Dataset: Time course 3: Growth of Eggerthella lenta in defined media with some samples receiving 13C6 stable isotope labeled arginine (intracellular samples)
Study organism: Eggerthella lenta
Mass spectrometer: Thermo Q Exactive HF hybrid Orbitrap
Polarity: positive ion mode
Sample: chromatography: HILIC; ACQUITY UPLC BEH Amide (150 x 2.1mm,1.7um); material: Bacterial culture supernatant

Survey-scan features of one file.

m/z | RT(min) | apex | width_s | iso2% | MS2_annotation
113.107 | 1.04 | 2.3e7 | 1 | - |
116.107 | 1.04 | 2.3e7 | 1 | - |
145.170 | 1.04 | 1.1e7 | 1 | - |
72.081 | 1.04 | 9.5e6 | 1 | - |
100.112 | 1.04 | 6.2e6 | 1 | - |
182.166 | 1.04 | 5.6e6 | 1 | - |
144.138 | 1.04 | 4.4e6 | 1 | - |
96.081 | 1.04 | 4.1e6 | 1 | - |
186.197 | 1.04 | 3.7e6 | 1 | - |
160.133 | 1.04 | 3.6e6 | 1 | - |
203.176 | 1.04 | 2.4e6 | 1 | - |
313.145 | 1.04 | 2.0e6 | 1 | - |
213.197 | 1.04 | 1.9e6 | 1 | - |
199.976 | 1.04 | 1.6e6 | 4 | - |
88.076 | 1.04 | 1.5e6 | 1 | - |
186.149 | 1.04 | 1.5e6 | 8 | - |
158.949 | 1.04 | 9.7e5 | 1 | - |
315.144 | 1.04 | 8.6e5 | 1 | - |
141.959 | 1.05 | 1.1e8 | 9 | 3 |
144.982 | 1.05 | 7.8e7 | 9 | 45 |
287.889 | 1.05 | 3.0e7 | 4 | 8 |
97.969 | 1.05 | 2.9e7 | 6 | - |
103.956 | 1.05 | 1.4e7 | 3 | 40 |
113.964 | 1.05 | 1.0e7 | 4 | 4 |
139.964 | 1.05 | 6.3e6 | 9 | 12 |
246.863 | 1.05 | 5.4e6 | 3 | 8 |
121.966 | 1.05 | 4.1e6 | 6 | - |
285.894 | 1.05 | 3.6e6 | 4 | - |
140.962 | 1.05 | 3.5e6 | 9 | - |
100.076 | 1.05 | 2.6e6 | 2 | - |
318.793 | 1.05 | 2.6e6 | 3 | - |
433.820 | 1.05 | 2.6e6 | 4 | 18 |
392.793 | 1.05 | 2.6e6 | 3 | 10 |
142.959 | 1.05 | 2.3e6 | 9 | 11 |
72.937 | 1.05 | 1.9e6 | 9 | - |
359.819 | 1.05 | 1.9e6 | 3 | - |
131.962 | 1.05 | 1.9e6 | 3 | - |
123.965 | 1.05 | 1.8e6 | 6 | - |
538.724 | 1.05 | 1.8e6 | 3 | 22 |
264.873 | 1.05 | 1.7e6 | 3 | - |
286.892 | 1.05 | 1.6e6 | 3 | - |
95.974 | 1.05 | 1.6e6 | 6 | - |
145.955 | 1.05 | 1.5e6 | 9 | - |
230.064 | 1.05 | 1.4e6 | 2 | - |
98.961 | 1.05 | 1.4e6 | 4 | - |
364.798 | 1.05 | 1.3e6 | 3 | - |
117.139 | 1.05 | 1.3e6 | 2 | - |
341.317 | 1.05 | 1.1e6 | 2 | - |
464.723 | 1.05 | 1.1e6 | 2 | - |
100.932 | 1.05 | 9.7e5 | 9 | - |
291.885 | 1.05 | 9.3e5 | 4 | - |
460.270 | 1.06 | 1.5e8 | 3 | 5 | C26H38NO6+
488.301 | 1.06 | 1.0e7 | 2 | - |
119.086 | 1.06 | 2.9e6 | 2 | - |
115.066 | 1.06 | 1.7e6 | 2 | - |
115.068 | 1.06 | 1.1e6 | 2 | - |
432.239 | 1.07 | 4.6e7 | 2 | 4 |
415.212 | 1.07 | 2.3e7 | 3 | 4 |
515.137 | 1.07 | 1.0e6 | 2 | - |
281.139 | 1.07 | 9.5e5 | 2 | - |
159.969 | 1.08 | 1.0e7 | 29 | - |
184.986 | 1.08 | 6.8e6 | 57 | 42 |
256.007 | 1.08 | 2.9e6 | 2 | - |
214.099 | 1.08 | 2.1e6 | 9 | - |
132.048 | 1.08 | 1.9e6 | 2 | - |
194.085 | 1.08 | 1.8e6 | 2 | - |
140.996 | 1.08 | 1.5e6 | 30 | - |
258.005 | 1.08 | 1.4e6 | 2 | - |
118.065 | 1.08 | 6.9e6 | 3 | - |
194.154 | 1.08 | 3.7e6 | 336 | - | C12H20NO+
280.264 | 1.08 | 1.4e6 | 2 | - |
171.149 | 1.08 | 9.2e5 | 96 | - |
343.952 | 1.09 | 1.8e6 | 2 | - |
239.048 | 1.09 | 1.2e6 | 2 | - |
384.978 | 1.09 | 9.2e5 | 2 | - |
214.105 | 1.10 | 1.2e6 | 8 | - |
158.027 | 1.11 | 1.6e7 | 6 | 4 |
341.280 | 1.11 | 9.0e6 | 2 | - | CUDA (internal standard), C19H36N2O3 [M+H]+
237.233 | 1.11 | 1.1e6 | 2 | - |
182.985 | 1.12 | 6.7e7 | 30 | - |
118.065 | 1.12 | 1.1e7 | 8 | - |
178.108 | 1.12 | 9.7e6 | 2 | - | C7H16NO4+
113.964 | 1.12 | 7.7e6 | 10 | - |
98.512 | 1.12 | 7.6e6 | 2 | - |
116.071 | 1.12 | 6.6e6 | 2 | - |
138.996 | 1.12 | 5.9e6 | 28 | - |
180.990 | 1.12 | 4.1e6 | 29 | - |
244.191 | 1.12 | 3.3e6 | 2 | - |
110.020 | 1.12 | 3.0e6 | 2 | - |
226.181 | 1.12 | 2.0e6 | 2 | - |
316.321 | 1.12 | 1.8e6 | 2 | - |
89.507 | 1.12 | 1.5e6 | 2 | - |
288.290 | 1.12 | 1.4e6 | 3 | - |
181.989 | 1.12 | 1.4e6 | 29 | - |
223.988 | 1.12 | 1.1e6 | 8 | - |
355.041 | 1.12 | 1.1e6 | 9 | - |
141.983 | 1.12 | 9.1e5 | 29 | - |
330.916 | 1.12 | 9.0e5 | 11 | - |
124.087 | 1.12 | 8.7e5 | 12 | - |
214.090 | 1.13 | 3.6e8 | 9 | 4 |
231.117 | 1.13 | 2.5e7 | 9 | 4 |
198.186 | 1.13 | 1.3e7 | 336 | - |
141.001 | 1.13 | 6.8e6 | 9 | - |
212.075 | 1.13 | 2.4e6 | 6 | 41 |
163.133 | 1.13 | 1.8e6 | 9 | - |
77.039 | 1.13 | 1.6e6 | 9 | - |
118.086 | 1.14 | 1.4e6 | 32 | - |
196.170 | 1.16 | 3.3e7 | 336 | - | C12H22NO+
199.189 | 1.16 | 1.7e6 | 336 | - |
100.076 | 1.17 | 3.0e6 | 4 | - |
158.027 | 1.21 | 8.2e6 | 5 | - |
328.916 | 1.21 | 8.1e6 | 11 | - |
359.819 | 1.21 | 1.5e6 | 4 | - |
199.976 | 1.21 | 1.3e6 | 7 | - |
326.920 | 1.21 | 1.2e6 | 8 | - |
318.793 | 1.21 | 1.1e6 | 5 | - |
139.988 | 1.22 | 2.4e6 | 42 | - |
105.954 | 1.22 | 1.7e6 | 4 | - |
72.937 | 1.22 | 1.1e6 | 2 | - |
273.032 | 1.23 | 1.7e7 | 3 | 9 |
377.936 | 1.23 | 4.8e6 | 3 | 11 |
98.512 | 1.23 | 4.4e6 | 3 | - |
418.963 | 1.23 | 2.3e6 | 3 | - |
110.020 | 1.23 | 1.8e6 | 4 | - |
250.017 | 1.23 | 1.8e6 | 2 | - |
232.006 | 1.24 | 4.4e6 | 2 | - |
271.037 | 1.24 | 9.8e5 | 2 | - |
320.882 | 1.26 | 9.6e5 | 2 | - |
215.978 | 1.26 | 7.1e6 | 2 | - |
257.005 | 1.26 | 3.1e6 | 2 | - |
361.908 | 1.26 | 2.6e6 | 2 | - |
233.988 | 1.26 | 1.0e6 | 2 | - |
312.043 | 1.27 | 1.0e7 | 2 | 5 |
271.017 | 1.27 | 1.9e6 | 2 | - |
416.947 | 1.27 | 1.3e6 | 2 | - |
130.065 | 1.27 | 9.8e5 | 2 | - |
141.959 | 1.29 | 4.8e7 | 8 | - |
74.097 | 1.29 | 3.2e7 | 6 | - |
144.982 | 1.29 | 2.7e7 | 8 | - |
146.981 | 1.29 | 1.2e7 | 8 | - |
72.081 | 1.29 | 1.3e6 | 33 | - |
158.027 | 1.30 | 8.0e6 | 12 | - |
113.964 | 1.30 | 4.8e6 | 10 | - |
244.191 | 1.34 | 3.9e6 | 2 | - | C13H26NO3+
226.181 | 1.34 | 2.5e6 | 2 | - |
230.176 | 1.38 | 8.7e5 | 2 | - |
74.097 | 1.39 | 2.6e7 | 8 | - |
86.097 | 1.39 | 1.2e6 | 30 | - |
132.102 | 1.40 | 3.5e6 | 87 | - | C6H14NO2+
146.981 | 1.43 | 1.1e7 | 9 | - |
144.982 | 1.44 | 2.5e7 | 9 | - |
141.959 | 1.46 | 4.4e7 | 7 | - |
113.964 | 1.46 | 4.6e6 | 14 | - |
100.076 | 1.46 | 3.0e6 | 10 | - |
98.512 | 1.46 | 1.7e6 | 13 | - |
143.959 | 1.46 | 1.7e6 | 71 | - |
74.097 | 1.50 | 2.3e7 | 5 | - |
158.027 | 1.51 | 7.6e6 | 22 | - |
86.060 | 1.51 | 1.5e6 | 5 | - | C4H8NO+
100.076 | 1.55 | 3.0e6 | 5 | - |
74.097 | 1.56 | 2.2e7 | 2 | - |
74.097 | 1.58 | 2.2e7 | 4 | - |
100.076 | 1.58 | 3.3e6 | 7 | - |
103.956 | 1.58 | 2.2e6 | 6 | - |
141.959 | 1.59 | 4.0e7 | 6 | - |
170.118 | 1.61 | 1.4e6 | 3 | - |
206.995 | 1.67 | 1.8e6 | 5 | - |
151.097 | 1.70 | 1.6e6 | 5 | - |
141.959 | 1.72 | 3.8e7 | 13 | - |
113.964 | 1.72 | 3.9e6 | 3 | - |
74.097 | 1.73 | 1.9e7 | 4 | - |
74.097 | 1.75 | 1.8e7 | 2 | - |
113.964 | 1.77 | 3.8e6 | 5 | - |
103.956 | 1.79 | 1.9e6 | 5 | - |
118.086 | 1.79 | 1.2e6 | 85 | - |
86.097 | 1.79 | 1.0e6 | 16 | - |
118.065 | 1.82 | 4.4e6 | 26 | - |
100.076 | 1.82 | 2.7e6 | 20 | - |
72.081 | 1.82 | 1.0e6 | 15 | - |
72.937 | 1.82 | 8.5e5 | 78 | - |
70.065 | 1.83 | 2.5e6 | 3 | - |
88.076 | 1.83 | 9.8e5 | 14 | - |
74.097 | 1.86 | 1.7e7 | 6 | - |
113.964 | 1.86 | 3.4e6 | 2 | - |
141.959 | 1.90 | 3.4e7 | 4 | - |
97.969 | 1.90 | 8.1e6 | 4 | - |
70.065 | 1.90 | 1.5e6 | 7 | - |
113.964 | 1.91 | 3.9e6 | 4 | - |
158.027 | 1.92 | 6.5e6 | 8 | - |
98.512 | 1.92 | 1.2e6 | 7 | - |
74.097 | 1.94 | 1.7e7 | 3 | - |
144.982 | 1.95 | 1.6e7 | 19 | - |
141.959 | 1.96 | 3.3e7 | 5 | - |
74.097 | 1.96 | 1.5e7 | 8 | - |
113.964 | 1.96 | 3.3e6 | 2 | - |
98.512 | 1.96 | 1.2e6 | 3 | - |
158.027 | 2.00 | 6.5e6 | 5 | - |
98.512 | 2.01 | 1.2e6 | 2 | - |
146.981 | 2.01 | 7.2e6 | 19 | - |
113.964 | 2.01 | 3.4e6 | 3 | - |
158.027 | 2.06 | 6.3e6 | 7 | - |
74.097 | 2.07 | 1.1e7 | 2 | - |
98.512 | 2.08 | 1.2e6 | 5 | - |
86.097 | 2.08 | 9.4e5 | 5 | - |
141.959 | 2.14 | 3.2e7 | 8 | - |
74.097 | 2.14 | 1.4e7 | 3 | - |
97.969 | 2.14 | 7.2e6 | 25 | - |
98.512 | 2.17 | 1.1e6 | 7 | - |
70.065 | 2.18 | 1.5e6 | 7 | - |
113.071 | 2.18 | 1.1e6 | 7 | - |
158.027 | 2.23 | 6.1e6 | 6 | - |
74.097 | 2.24 | 1.3e7 | 4 | - |
98.512 | 2.25 | 1.1e6 | 7 | - |
72.081 | 2.25 | 8.9e5 | 24 | - |
141.959 | 2.26 | 3.0e7 | 8 | - |
118.065 | 2.26 | 4.1e6 | 18 | - |
113.964 | 2.26 | 3.4e6 | 16 | - |
100.076 | 2.26 | 2.6e6 | 19 | - |
103.956 | 2.26 | 1.5e6 | 10 | - |
158.027 | 2.29 | 6.6e6 | 13 | - |
74.097 | 2.32 | 1.3e7 | 12 | - |
288.290 | 2.36 | 2.2e6 | 4 | 2 |
353.911 | 2.36 | 1.5e6 | 5 | 8 |
312.884 | 2.36 | 8.9e5 | 5 | - |
97.969 | 2.38 | 6.6e6 | 10 | - |
144.982 | 2.42 | 1.3e7 | 8 | - |
146.981 | 2.42 | 5.6e6 | 9 | - |
103.956 | 2.42 | 1.4e6 | 3 | - |
304.285 | 2.46 | 1.4e6 | 5 | - | C17H38NO3+
130.159 | 2.47 | 1.4e6 | 4 | - |
74.097 | 2.51 | 1.0e7 | 4 | - |
141.959 | 2.53 | 2.7e7 | 15 | - |
113.964 | 2.53 | 3.1e6 | 10 | - |
98.512 | 2.53 | 1.0e6 | 7 | - |
74.097 | 2.58 | 1.0e7 | 5 | - |
74.097 | 2.61 | 1.1e7 | 4 | - |
158.027 | 2.61 | 5.9e6 | 11 | - |
144.982 | 2.63 | 1.3e7 | 28 | - |
146.981 | 2.63 | 5.6e6 | 28 | - |
118.065 | 2.63 | 4.2e6 | 8 | - |
244.264 | 2.63 | 1.1e6 | 4 | - |
86.097 | 2.63 | 9.0e5 | 12 | - | C5H12N+
288.290 | 2.63 | 2.3e6 | 4 | - |
98.512 | 2.69 | 1.0e6 | 7 | - |
113.964 | 2.70 | 3.0e6 | 18 | - |
61.040 | 2.70 | 8.6e5 | 8 | - |
158.027 | 2.71 | 6.6e6 | 9 | - |
74.097 | 2.74 | 9.9e6 | 3 | - |
244.264 | 2.75 | 1.1e6 | 4 | - |
118.065 | 2.79 | 4.1e6 | 11 | - |
103.956 | 2.80 | 1.3e6 | 28 | - |
141.959 | 2.85 | 2.5e7 | 4 | - |
86.097 | 2.85 | 8.5e5 | 4 | - |
141.959 | 2.92 | 2.4e7 | 2 | - |
158.027 | 2.93 | 6.2e6 | 5 | - |
74.097 | 2.96 | 9.0e6 | 4 | - |
141.959 | 2.97 | 2.6e7 | 31 | - |
144.982 | 2.97 | 1.1e7 | 31 | - |
146.981 | 2.97 | 5.1e6 | 31 | - |
86.097 | 2.97 | 9.2e5 | 5 | - | C5H12N+
86.097 | 3.00 | 9.1e5 | 3 | - | C5H12N+
98.512 | 3.01 | 9.6e5 | 19 | - |
103.956 | 3.02 | 1.1e6 | 14 | - |
103.956 | 3.03 | 1.0e6 | 2 | - |
74.097 | 3.07 | 8.3e6 | 5 | - |
113.964 | 3.12 | 3.1e6 | 13 | - |
158.027 | 3.13 | 5.8e6 | 12 | - |
98.512 | 3.16 | 8.7e5 | 3 | - |
74.097 | 3.20 | 7.4e6 | 3 | - |
158.027 | 3.23 | 6.0e6 | 5 | - |
113.964 | 3.27 | 2.8e6 | 7 | - |
158.027 | 3.29 | 6.1e6 | 16 | - |
170.081 | 3.30 | 1.5e6 | 27 | - | pyridoxine, C8H11NO3 [M+H]+
74.097 | 3.37 | 8.2e6 | 5 | - |
98.512 | 3.37 | 8.6e5 | 4 | - |
113.964 | 3.38 | 2.5e6 | 6 | - |
118.065 | 3.39 | 3.7e6 | 5 | - |
86.097 | 3.39 | 8.9e5 | 16 | - | C5H12N+
98.512 | 3.44 | 8.5e5 | 13 | - |
113.964 | 3.45 | 2.7e6 | 7 | - |
74.097 | 3.48 | 7.4e6 | 2 | - |
74.097 | 3.51 | 7.3e6 | 5 | - |
74.097 | 3.56 | 7.8e6 | 2 | - |
74.097 | 3.58 | 6.8e6 | 2 | - |
97.969 | 3.59 | 4.7e6 | 10 | - |
113.964 | 3.59 | 2.4e6 | 3 | - |
86.097 | 3.61 | 9.2e5 | 3 | - | C5H12N+
146.981 | 3.64 | 4.0e6 | 25 | - |
74.097 | 3.65 | 8.2e6 | 7 | - |
113.964 | 3.69 | 2.7e6 | 9 | - |
141.959 | 3.70 | 2.2e7 | 16 | - |
144.982 | 3.70 | 8.8e6 | 16 | - |
141.959 | 3.75 | 2.2e7 | 5 | - |
86.097 | 3.76 | 9.2e5 | 6 | - | C5H12N+
118.123 | 3.80 | 8.8e5 | 8 | - |
86.097 | 3.80 | 8.7e5 | 3 | - | C5H12N+
86.097 | 3.83 | 9.8e5 | 7 | - | C5H12N+
74.097 | 3.84 | 8.4e6 | 6 | - |
141.959 | 3.85 | 2.2e7 | 3 | - |
144.982 | 3.85 | 8.4e6 | 9 | - |
118.065 | 3.85 | 4.2e6 | 19 | - |
113.964 | 3.85 | 2.4e6 | 3 | - |
158.027 | 3.86 | 6.1e6 | 22 | - |
158.118 | 3.86 | 2.1e6 | 239 | - | C8H16NO2+
103.956 | 3.86 | 8.9e5 | 35 | - |
74.097 | 3.95 | 7.8e6 | 2 | - |
141.959 | 4.00 | 2.1e7 | 6 | - |
74.097 | 4.00 | 8.3e6 | 8 | - |
158.027 | 4.01 | 5.7e6 | 2 | - |
86.097 | 4.01 | 9.1e5 | 9 | - | C5H12N+
118.065 | 4.02 | 4.1e6 | 12 | - |
141.959 | 4.07 | 2.0e7 | 3 | - |
141.959 | 4.13 | 2.4e7 | 4 | - |
144.982 | 4.13 | 7.8e6 | 18 | - |
158.027 | 4.13 | 6.0e6 | 7 | - |
197.173 | 4.13 | 4.2e6 | 336 | - |
118.065 | 4.13 | 4.1e6 | 11 | - |
100.076 | 4.13 | 2.9e6 | 35 | - |
113.964 | 4.13 | 2.9e6 | 9 | - |
86.097 | 4.13 | 9.4e5 | 11 | - | C5H12N+
141.959 | 4.20 | 2.5e7 | 5 | - |
86.060 | 4.20 | 3.2e6 | 3 | - | C4H8NO+
147.077 | 4.20 | 2.3e6 | 5 | - |
86.060 | 4.23 | 2.5e6 | 2 | - | C4H8NO+
74.097 | 4.24 | 9.7e6 | 5 | - |
158.027 | 4.27 | 5.8e6 | 8 | - |
113.964 | 4.27 | 3.1e6 | 5 | - |
74.097 | 4.30 | 9.9e6 | 5 | - |
141.959 | 4.31 | 2.8e7 | 5 | - |
158.027 | 4.32 | 6.0e6 | 6 | - |
74.097 | 4.37 | 1.1e7 | 6 | - |
87.092 | 4.37 | 9.0e5 | 76 | - | C4H11N2+
141.959 | 4.38 | 3.1e7 | 7 | - |
144.982 | 4.38 | 7.5e6 | 37 | - |
113.964 | 4.38 | 3.5e6 | 7 | - |
86.097 | 4.39 | 9.2e5 | 23 | - |
74.097 | 4.43 | 1.2e7 | 4 | - |
158.027 | 4.43 | 5.9e6 | 3 | - |
141.959 | 4.49 | 3.3e7 | 6 | - |
74.097 | 4.49 | 1.3e7 | 3 | - |
158.027 | 4.49 | 6.2e6 | 7 | - |
87.092 | 4.49 | 1.0e6 | 19 | - | C4H11N2+
74.097 | 4.54 | 1.3e7 | 14 | - |
113.964 | 4.55 | 3.8e6 | 10 | - |
98.512 | 4.55 | 1.0e6 | 8 | - |
113.964 | 4.58 | 3.8e6 | 7 | - |
132.102 | 4.58 | 2.5e6 | 37 | - |
97.969 | 4.59 | 7.2e6 | 36 | - |
105.070 | 4.63 | 1.1e6 | 6 | - | C8H9+
98.512 | 4.63 | 9.7e5 | 5 | - |
118.123 | 4.73 | 8.9e5 | 6 | - |
100.076 | 4.76 | 2.5e6 | 3 | - |
98.512 | 4.79 | 1.3e6 | 7 | - |
87.092 | 4.79 | 9.6e5 | 6 | - |
158.027 | 4.80 | 6.4e6 | 12 | - |
97.969 | 4.82 | 6.5e6 | 11 | - |
74.096 | 4.83 | 1.2e7 | 3 | - |
118.065 | 4.83 | 4.1e6 | 10 | - |
100.076 | 4.83 | 2.8e6 | 13 | - |
146.027 | 4.84 | 2.4e6 | 7 | - |
86.097 | 4.84 | 8.8e5 | 4 | - |
74.097 | 4.90 | 1.2e7 | 6 | - |
141.959 | 4.91 | 2.9e7 | 5 | - |
83.086 | 4.91 | 9.4e5 | 2 | - | C6H11+
102.091 | 4.94 | 2.5e6 | 5 | - |
98.512 | 4.94 | 1.7e6 | 5 | - |
100.112 | 4.96 | 1.0e8 | 4 | - | C6H14N+
118.065 | 4.96 | 4.1e6 | 4 | - |
83.086 | 4.96 | 3.3e6 | 3 | - | C6H11+
113.964 | 4.96 | 3.1e6 | 8 | - |
146.027 | 4.96 | 3.0e6 | 33 | 4 |
86.097 | 4.96 | 9.8e5 | 5 | - |
74.097 | 4.96 | 1.2e7 | 6 | - |
158.027 | 4.97 | 6.3e6 | 6 | - |
89.042 | 5.00 | 6.4e6 | 2 | - |
74.097 | 5.01 | 1.2e7 | 2 | - |
118.065 | 5.02 | 4.3e6 | 4 | - |
98.512 | 5.02 | 1.8e6 | 6 | - |
107.072 | 5.04 | 9.9e5 | 3 | - |
89.042 | 5.05 | 3.4e7 | 4 | 5 |
106.069 | 5.05 | 2.5e7 | 4 | 4 | C4H12NS+
90.045 | 5.05 | 1.5e6 | 3 | - |
86.097 | 5.05 | 1.4e6 | 7 | - |
61.011 | 5.05 | 8.8e5 | 4 | - |
141.959 | 5.05 | 2.3e7 | 2 | - |
97.969 | 5.05 | 5.2e6 | 2 | - |
144.982 | 5.05 | 4.5e6 | 2 | - |
100.076 | 5.08 | 2.6e6 | 107 | - |
98.512 | 5.08 | 1.9e6 | 4 | - |
130.098 | 5.08 | 9.4e5 | 4 | - |
110.020 | 5.08 | 8.6e5 | 39 | - |
141.959 | 5.09 | 2.3e7 | 4 | - |
97.969 | 5.09 | 4.8e6 | 13 | - |
144.982 | 5.09 | 4.7e6 | 4 | - |
113.964 | 5.09 | 3.1e6 | 4 | - |
118.086 | 5.09 | 1.3e6 | 113 | - |
124.087 | 5.09 | 9.6e5 | 41 | - | C6H10N3+
98.512 | 5.13 | 1.7e6 | 1 | - |
89.042 | 5.14 | 1.2e6 | 3 | - |
141.959 | 5.15 | 2.1e7 | 5 | - |
